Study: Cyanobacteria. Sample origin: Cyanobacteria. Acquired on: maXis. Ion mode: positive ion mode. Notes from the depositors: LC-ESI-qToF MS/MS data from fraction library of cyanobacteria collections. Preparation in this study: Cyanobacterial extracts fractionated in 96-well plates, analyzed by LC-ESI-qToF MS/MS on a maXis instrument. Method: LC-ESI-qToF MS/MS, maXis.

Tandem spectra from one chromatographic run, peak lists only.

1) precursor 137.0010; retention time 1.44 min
90.9800(75),97.9939(258),99.9783(75),106.9980(801),109.0076(88),116.0041(999),118.0010(87),123.9883(80),125.0090(381),134.9771(117)

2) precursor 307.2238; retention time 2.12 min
134.9797(74),136.9697(72),154.9812(77),158.0714(66),232.1215(72),247.9007(70),248.9736(95),266.9526(78),305.2090(66),307.2230(999)

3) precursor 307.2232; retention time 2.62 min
112.8734(72),123.1190(60),229.0687(60),230.9558(146),261.2192(65),273.0057(64),291.2059(69),305.1550(196),305.2455(62),307.2246(999)

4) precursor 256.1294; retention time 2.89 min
139.0416(87),167.0799(91),178.9404(99),179.1020(103),179.9614(107),194.9951(87),226.0460(103),227.0518(116),231.0098(94),256.1312(999)

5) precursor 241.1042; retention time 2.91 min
97.9903(96),127.0377(106),139.0754(90),162.9747(345),180.9839(312),181.0709(118),183.0360(115),221.0460(96),239.1599(123),241.1030(999)

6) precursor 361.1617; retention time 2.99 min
151.0735(88),171.1013(94),231.0881(100),273.1827(110),283.1010(97),309.2043(147),343.1465(96),345.1656(91),359.1822(128),361.1593(999)

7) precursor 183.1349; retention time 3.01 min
97.9680(171),127.0936(92),139.1100(128),156.1358(99),163.0672(96),163.1117(165),164.9688(101),167.0460(96),180.9837(118),183.1350(999)

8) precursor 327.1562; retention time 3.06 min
153.1306(86),169.0430(86),205.1154(94),265.1696(94),289.1778(237),307.1912(122),308.1921(136),314.0643(94),325.1977(115),327.1549(999)

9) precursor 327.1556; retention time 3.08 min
113.0564(42),135.0764(37),209.1174(40),243.1748(36),271.1651(44),289.1780(149),291.1949(58),307.1838(59),325.1996(49),327.1548(999)

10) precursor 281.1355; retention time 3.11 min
145.0986(36),149.0966(40),193.0813(42),205.1195(78),217.1332(48),223.0945(97),239.0876(174),245.1565(46),279.1670(44),281.1359(999)

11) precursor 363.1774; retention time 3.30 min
165.0507(546),203.0685(185),205.0834(999),207.0992(763),245.1138(259),259.1293(160),261.1447(212),315.1201(212),317.1358(226),363.1743(180)

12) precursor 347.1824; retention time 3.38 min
129.0729(49),187.0708(87),207.1007(113),247.1302(57),299.1245(59),299.2251(50),303.1579(82),314.1775(57),345.1668(158),347.1831(999)

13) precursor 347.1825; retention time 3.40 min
156.0956(77),187.0763(102),189.0874(82),205.0797(96),207.0960(95),229.1139(105),233.1254(96),260.1387(85),345.1678(146),347.1815(999)

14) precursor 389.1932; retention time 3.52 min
191.0673(999),199.0714(151),205.0845(155),231.0986(708),232.1016(130),245.1145(509),285.1446(247),343.1506(605),344.1552(130),389.1927(296)

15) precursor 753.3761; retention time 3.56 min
175.0719(87),191.0661(260),231.0976(195),232.1016(92),245.1191(129),285.1404(104),343.1547(81),389.1920(999),390.1951(248),411.1745(171)

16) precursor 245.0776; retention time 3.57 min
108.9973(73),140.1409(86),141.0645(69),143.0841(82),180.9815(74),191.0847(84),203.1015(135),221.0457(97),227.1410(81),245.0780(999)

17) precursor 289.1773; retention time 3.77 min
121.1023(93),133.0991(128),149.0961(232),165.0916(95),171.1129(99),271.1648(582),286.3139(119),287.1570(166),287.3169(85),289.1779(999)

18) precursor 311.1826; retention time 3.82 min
137.0197(215),221.1508(404),239.1621(83),261.1461(58),263.1605(97),279.1559(70),291.1957(51),292.1971(45),293.2096(46),311.1837(999)

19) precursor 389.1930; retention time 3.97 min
151.0350(291),191.0680(999),245.1113(464),247.1280(477),263.0872(481),285.1431(256),303.1186(341),311.1800(449),355.1862(353),389.1878(242)

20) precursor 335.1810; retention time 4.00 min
134.0653(110),203.1420(158),205.0955(98),215.1407(137),295.1901(191),297.1927(139),315.1921(136),321.1407(108),333.2010(145),335.1808(999)

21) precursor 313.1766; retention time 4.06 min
227.0595(113),235.1327(85),249.1490(126),261.1464(110),279.1694(82),295.1674(222),296.1669(109),297.1803(154),311.1778(236),313.1768(999)

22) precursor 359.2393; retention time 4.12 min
106.0767(69),117.0736(66),141.0515(94),169.1014(66),171.0831(93),223.1694(73),303.1708(69),323.2033(67),357.2022(189),359.2396(999)

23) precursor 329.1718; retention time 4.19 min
121.0259(89),162.0641(84),201.0883(717),202.0914(104),242.1269(999),243.1279(270),283.1303(463),284.1324(118),311.1601(74),329.1711(292)

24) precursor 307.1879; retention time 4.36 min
107.0455(132),165.0512(279),205.1151(66),206.1279(999),207.0989(333),207.1309(118),247.1297(177),248.1385(91),305.1720(104),307.1885(416)

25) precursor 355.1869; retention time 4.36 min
132.0244(108),159.0788(108),184.1125(97),193.0855(107),199.1084(103),225.1243(119),235.0471(97),339.1878(129),353.2310(145),355.1881(999)

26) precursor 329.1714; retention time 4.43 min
173.0900(83),203.0667(279),203.1028(159),243.0978(999),244.1012(113),244.1417(407),283.1252(113),285.1475(158),311.1612(83),329.1694(182)

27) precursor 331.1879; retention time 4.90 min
153.0548(70),163.0341(61),165.0515(999),166.0544(68),205.0827(154),213.1245(64),313.1737(78),314.1784(69),329.1463(82),331.1870(464)

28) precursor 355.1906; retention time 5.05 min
66.9520(17),268.1409(39),284.1133(18),285.1362(16),325.1816(143),326.1877(77),327.1900(17),353.1666(19),353.2267(17),355.1910(999)

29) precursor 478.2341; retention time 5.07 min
136.0825(54),262.0806(57),333.0409(52),383.1175(50),408.1786(50),432.1242(50),475.3445(57),476.2423(50),476.2814(48),478.2327(999)

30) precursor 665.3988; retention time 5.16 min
227.0985(224),229.0800(237),268.1433(261),269.1099(255),337.1709(263),339.1626(181),355.1848(999),356.1871(377),357.1733(183),357.1980(257)

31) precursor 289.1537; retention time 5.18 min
91.0541(108),155.1098(156),168.0817(98),195.1191(108),233.0852(134),252.2121(122),255.1698(164),273.1885(114),287.1630(240),289.1523(999)

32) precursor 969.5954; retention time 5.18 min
211.0640(273),251.0945(240),269.1016(233),291.1233(246),309.1391(276),331.1571(719),349.1679(999),368.1818(231),572.3295(257),659.3829(246)

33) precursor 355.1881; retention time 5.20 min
190.0965(163),229.0792(157),229.1187(248),268.1373(182),270.1583(681),325.1754(207),337.1822(275),349.1613(167),353.1597(152),355.1908(999)

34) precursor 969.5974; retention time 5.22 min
251.0943(148),269.1066(194),291.1252(301),309.1385(316),331.1576(644),349.1684(999),350.1705(295),367.1796(298),503.2676(152),641.3724(205)

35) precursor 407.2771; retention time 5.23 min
167.0692(114),197.0551(112),229.0715(114),257.0588(201),287.1552(149),305.1899(112),333.2053(391),347.1299(155),365.1324(147),407.2778(999)

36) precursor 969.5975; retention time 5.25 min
241.0738(124),251.0947(136),269.1057(145),291.1242(200),331.1567(566),349.1685(999),350.1699(159),367.1775(253),543.2960(147),641.3726(136)

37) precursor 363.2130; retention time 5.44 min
127.0746(33),201.1778(36),218.0845(32),251.0406(33),251.0880(31),271.2290(35),279.1696(38),313.1688(30),361.2335(708),363.2136(999)

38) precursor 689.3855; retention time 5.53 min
229.1240(79),230.1236(94),247.1254(81),259.1319(66),271.1280(495),339.1953(71),357.2021(999),358.2067(265),373.1664(82),379.1833(156)

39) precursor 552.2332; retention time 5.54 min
263.1302(399),281.1407(553),295.1562(570),296.1578(163),299.1478(179),313.1678(999),331.1771(253),337.0693(128),534.2192(189),552.2303(976)

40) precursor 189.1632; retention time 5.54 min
119.0830(99),133.0995(144),147.1137(207),153.0187(68),165.0191(76),166.0903(90),179.0413(99),183.0301(105),185.0471(76),189.1625(999)

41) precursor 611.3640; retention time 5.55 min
190.0922(83),271.1289(602),279.1913(826),280.1939(111),301.1733(320),302.1798(87),339.1902(194),357.2033(999),358.2035(160),611.3568(106)

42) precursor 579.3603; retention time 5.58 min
301.1739(912),302.1768(170),319.2209(205),320.2232(276),320.2553(359),321.1313(292),321.1847(249),323.2132(223),577.3406(180),579.3580(999)

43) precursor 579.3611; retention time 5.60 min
242.2898(190),290.1057(134),301.1724(839),302.1787(270),320.2554(363),321.1268(196),321.1751(198),321.2565(160),323.2171(134),579.3629(999)

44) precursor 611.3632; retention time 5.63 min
190.0954(138),231.0987(277),279.1935(871),280.1957(165),301.1738(238),339.1914(236),340.1961(93),355.1534(91),357.2033(999),358.2067(187)

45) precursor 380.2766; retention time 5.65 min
206.1138(513),263.1297(110),279.1909(999),280.1942(161),314.1714(100),330.2370(272),331.2441(145),362.2621(198),363.2648(214),380.2733(587)

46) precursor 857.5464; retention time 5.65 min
295.1564(150),301.1740(999),302.1805(220),313.1668(203),331.1717(85),349.1661(89),551.3586(224),579.3586(92),587.3655(149),857.5444(328)

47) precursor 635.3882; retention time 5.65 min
206.1120(82),253.0786(89),301.1736(999),302.1770(361),361.1736(194),362.2638(74),379.1841(287),380.1855(88),380.2751(229),381.2793(84)

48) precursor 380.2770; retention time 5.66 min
206.1134(384),207.1179(71),263.1297(65),279.1922(999),280.1943(172),313.1668(282),330.2399(393),332.2526(94),362.2639(333),380.2759(948)

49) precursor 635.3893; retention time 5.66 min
172.0442(70),241.0780(60),301.1744(999),302.1763(213),361.1721(94),379.1844(247),380.1845(100),380.2759(265),381.2795(116),438.2473(34)

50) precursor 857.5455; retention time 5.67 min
295.1551(265),301.1738(999),302.1747(317),313.1682(234),331.1759(151),551.3579(320),552.3596(221),579.3602(254),587.3593(246),857.5424(418)

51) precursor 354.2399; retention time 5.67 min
179.0672(75),191.0668(370),213.1249(253),231.0973(613),279.1904(999),311.1274(89),312.1362(62),329.1400(175),339.1902(83),354.2385(516)

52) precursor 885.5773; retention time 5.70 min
295.1563(466),313.1667(696),355.1560(999),356.1618(221),373.1694(428),451.2375(482),551.3610(563),611.3633(782),612.3677(305),629.3707(273)

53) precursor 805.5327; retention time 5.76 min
199.0967(108),240.0999(123),295.1541(60),313.1717(70),364.2192(76),382.2346(65),396.2509(152),414.2613(999),415.2651(380),416.2650(59)

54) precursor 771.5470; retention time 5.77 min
199.0984(122),206.1149(98),240.0967(89),330.2451(111),380.2772(547),382.2816(120),396.2495(176),414.2601(999),415.2647(250),499.1234(77)

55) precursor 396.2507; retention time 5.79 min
200.0588(101),217.1402(298),221.0871(102),235.1310(131),301.1751(125),359.1818(99),361.2361(134),378.1623(120),394.2280(101),396.2521(999)

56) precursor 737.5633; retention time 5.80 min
136.0773(91),165.1095(94),362.2670(143),363.2136(80),380.2768(999),381.2811(132),396.2490(135),397.2520(75),398.2597(95),414.2693(84)

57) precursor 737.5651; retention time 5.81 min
136.0705(69),301.1754(90),308.2535(62),361.2404(73),362.2643(84),363.2706(111),380.2770(999),381.2812(190),396.2536(111),414.2584(57)

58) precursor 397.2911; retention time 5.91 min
281.0950(137),295.1601(212),313.1610(137),317.2045(208),363.2472(164),365.1349(122),369.1958(120),379.2730(162),381.1454(140),397.2916(999)

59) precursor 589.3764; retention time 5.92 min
247.1306(283),279.1925(999),280.1978(264),317.2117(257),318.2155(133),333.1996(120),335.2158(396),336.2185(153),351.1743(150),589.3688(185)

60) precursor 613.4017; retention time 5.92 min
123.0371(104),149.0571(97),151.0349(154),231.0960(131),279.1931(524),280.1971(222),301.1729(999),317.2049(176),357.2010(295),358.2037(173)

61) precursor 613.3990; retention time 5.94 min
224.9781(114),257.1099(107),279.1951(242),301.1743(999),302.1769(138),357.2025(559),358.2014(211),359.2155(105),373.1719(184),611.3598(120)

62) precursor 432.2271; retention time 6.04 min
175.1131(81),239.1288(104),243.0697(83),306.1501(115),307.0930(87),313.1654(102),342.2567(81),345.1977(81),399.9485(87),432.2254(999)

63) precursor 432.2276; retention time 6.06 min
189.0850(33),210.9341(29),235.0870(32),296.1306(28),302.0857(28),363.1381(41),373.1787(27),385.4463(35),427.2388(27),432.2270(999)

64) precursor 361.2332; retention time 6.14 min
117.0697(63),173.1355(65),230.1254(86),271.1349(99),272.1288(62),279.1862(74),280.1957(56),286.3183(58),359.2245(116),361.2342(999)

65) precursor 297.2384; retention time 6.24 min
141.0734(73),209.1142(80),217.1967(74),219.0086(79),233.2354(70),258.2780(82),277.2160(166),295.1532(92),295.2158(124),297.2394(999)

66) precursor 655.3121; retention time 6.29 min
341.1640(53),493.2216(48),595.2890(125),596.2848(88),597.3022(62),609.2575(49),623.2971(48),628.2810(46),640.4575(50),655.3102(999)

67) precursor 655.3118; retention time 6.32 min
279.1948(111),319.1779(107),378.0069(117),449.0381(137),507.2324(163),549.2426(149),567.2667(121),595.2866(404),596.3681(107),655.3071(999)

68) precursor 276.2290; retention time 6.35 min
129.0952(742),147.1139(628),149.0227(999),168.0869(999),175.1474(657),213.9192(856),220.0732(885),240.1802(685),251.9214(671),263.1348(685)

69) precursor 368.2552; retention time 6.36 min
122.1008(77),135.1124(47),239.1512(46),301.1723(150),302.1755(59),303.1469(70),309.1773(49),325.1670(48),350.2693(66),368.2557(999)

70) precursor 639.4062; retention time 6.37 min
185.0807(87),193.1188(86),236.1351(99),279.1866(86),381.2047(146),458.6514(98),513.8732(124),553.3062(128),620.4329(87),639.4103(999)

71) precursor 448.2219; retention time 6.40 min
130.0377(61),171.1222(53),192.0194(55),219.1176(58),279.0868(57),281.0720(74),363.1789(55),399.1967(73),403.1820(57),448.2220(999)

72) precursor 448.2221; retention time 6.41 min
174.1008(18),178.0863(19),194.0791(29),201.0552(22),297.2589(18),315.1916(27),319.7158(22),321.9904(18),345.1944(18),448.2222(999)

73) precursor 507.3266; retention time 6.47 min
155.0727(57),261.0278(76),262.0224(61),301.1784(75),334.2768(102),417.1623(62),431.9418(72),437.1420(63),465.3119(66),507.3294(999)

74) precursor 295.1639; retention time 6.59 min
113.0785(85),120.0903(82),137.0922(114),142.1223(78),158.9310(85),175.9917(87),253.1649(94),280.1556(78),293.1385(109),295.1638(999)

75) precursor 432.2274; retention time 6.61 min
198.0903(39),226.9490(66),235.1391(38),263.1256(39),309.2018(45),377.9691(40),389.2347(45),402.4925(47),429.3188(40),432.2279(999)

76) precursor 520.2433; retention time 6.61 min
257.0941(87),267.2061(71),289.1595(93),304.1895(72),307.1682(76),497.0974(91),514.7399(79),518.3122(87),518.4086(71),520.2416(999)

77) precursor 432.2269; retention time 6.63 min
226.9523(20),309.2117(22),310.1808(23),350.4164(16),357.1850(22),364.2817(23),390.2346(43),429.3225(27),430.3245(38),432.2280(999)

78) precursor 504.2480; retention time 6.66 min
148.0500(34),148.0827(45),235.1291(32),291.2115(33),303.1132(37),371.2417(35),411.0048(46),444.2291(33),469.2298(40),504.2465(999)

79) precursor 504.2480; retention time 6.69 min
158.0257(144),164.0690(134),185.0170(148),202.0415(194),468.2328(178),469.2356(999),470.2352(190),501.2543(151),502.2553(145),504.2498(464)

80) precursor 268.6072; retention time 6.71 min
159.0305(526),164.0672(649),179.9951(482),220.0282(552),226.0234(552),238.7504(570),241.0965(938),248.1028(999),257.1108(771),262.1449(526)

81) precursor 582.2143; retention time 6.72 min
139.0373(101),262.1474(105),280.1619(119),294.1751(116),312.1793(195),342.1514(121),360.1678(98),432.1971(244),522.2567(104),582.2104(999)

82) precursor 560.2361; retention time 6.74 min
147.0464(657),148.9937(671),173.0984(710),354.0991(644),363.6799(723),395.6919(644),512.2034(605),514.2460(631),542.1840(684),560.2405(999)

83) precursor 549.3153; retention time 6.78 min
163.1147(68),196.1694(77),201.1320(65),275.0930(70),318.0824(60),335.1933(185),351.1658(71),352.1682(58),468.9401(65),549.3124(999)

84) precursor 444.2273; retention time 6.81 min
149.0543(87),163.1481(90),219.0962(96),298.2262(83),324.0746(118),359.1920(101),387.1860(89),408.2482(98),439.2431(92),444.2233(999)

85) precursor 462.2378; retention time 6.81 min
104.9968(43),152.8322(39),175.0336(40),186.0832(38),219.0926(60),317.1998(43),333.2164(42),336.2035(43),435.9123(45),462.2358(999)

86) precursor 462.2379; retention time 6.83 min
134.0942(12),149.0595(12),194.8233(13),229.8129(14),352.3416(12),426.2688(13),427.3539(14),460.1964(20),460.7161(14),462.2381(999)

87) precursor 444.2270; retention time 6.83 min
145.0986(29),159.0384(29),186.0412(26),187.0345(58),202.0596(26),408.2491(38),409.2369(44),410.2260(66),439.2262(38),444.2264(999)

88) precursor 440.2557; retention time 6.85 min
148.0764(154),184.0506(166),185.0352(184),187.0327(155),202.0619(126),372.2542(107),408.2292(999),409.2334(262),410.2246(274),440.2557(115)

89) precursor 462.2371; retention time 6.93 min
134.0956(43),176.0732(43),212.9625(43),219.0939(61),229.0744(42),242.9736(51),252.8732(41),460.2217(86),460.2801(62),462.2374(999)

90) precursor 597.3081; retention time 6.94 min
181.1001(60),239.1479(65),281.1420(66),311.2557(999),312.2560(184),428.8696(69),565.3593(76),569.2798(64),595.3882(79),597.3104(110)

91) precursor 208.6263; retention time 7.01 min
105.0694(725),135.1134(459),139.0797(435),174.0347(475),176.0111(693),184.1076(999),192.0947(862),200.1204(435),206.0255(467),207.1039(451)

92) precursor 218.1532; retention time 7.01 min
105.0679(471),167.8132(218),182.2158(260),184.1110(999),185.1143(234),193.1128(941),202.1273(222),204.1174(865),209.1281(769),218.1524(578)

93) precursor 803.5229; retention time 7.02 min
366.2031(31),382.2685(239),398.2379(68),416.2468(50),417.2458(39),426.2310(37),444.2404(999),445.2417(275),446.2422(98),448.2322(54)

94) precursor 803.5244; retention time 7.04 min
168.0401(82),326.8973(89),382.2678(324),383.2767(106),434.2481(92),444.2417(999),445.2450(418),446.2442(258),447.2513(115),478.2336(90)

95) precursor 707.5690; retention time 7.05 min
348.2863(280),349.2894(62),382.2712(999),383.2740(225)

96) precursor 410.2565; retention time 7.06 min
163.0060(103),171.1271(109),309.1708(131),323.1811(166),341.1945(127),350.2376(223),351.2411(197),368.2517(105),378.2296(212),410.2542(999)

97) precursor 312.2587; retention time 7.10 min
105.0708(289),158.9635(249),189.1593(181),208.9332(199),249.0993(185),267.9291(199),280.2624(696),290.8971(181),292.1409(321),312.2552(999)

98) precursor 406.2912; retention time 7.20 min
106.0767(82),120.0769(73),144.9595(111),235.1937(116),279.1529(73),299.1935(75),378.2393(101),391.1408(103),404.3196(157),406.2921(999)

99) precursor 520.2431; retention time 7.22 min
119.0820(18),137.1009(17),219.0993(18),265.1399(18),269.0988(18),297.1721(16),430.2133(17),454.7961(19),517.3726(22),520.2421(999)

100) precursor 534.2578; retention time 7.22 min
173.0853(25),182.0383(30),328.1507(32),430.0606(28),462.2245(29),487.1525(28),502.2485(27),515.2802(27),532.3915(41),534.2568(999)
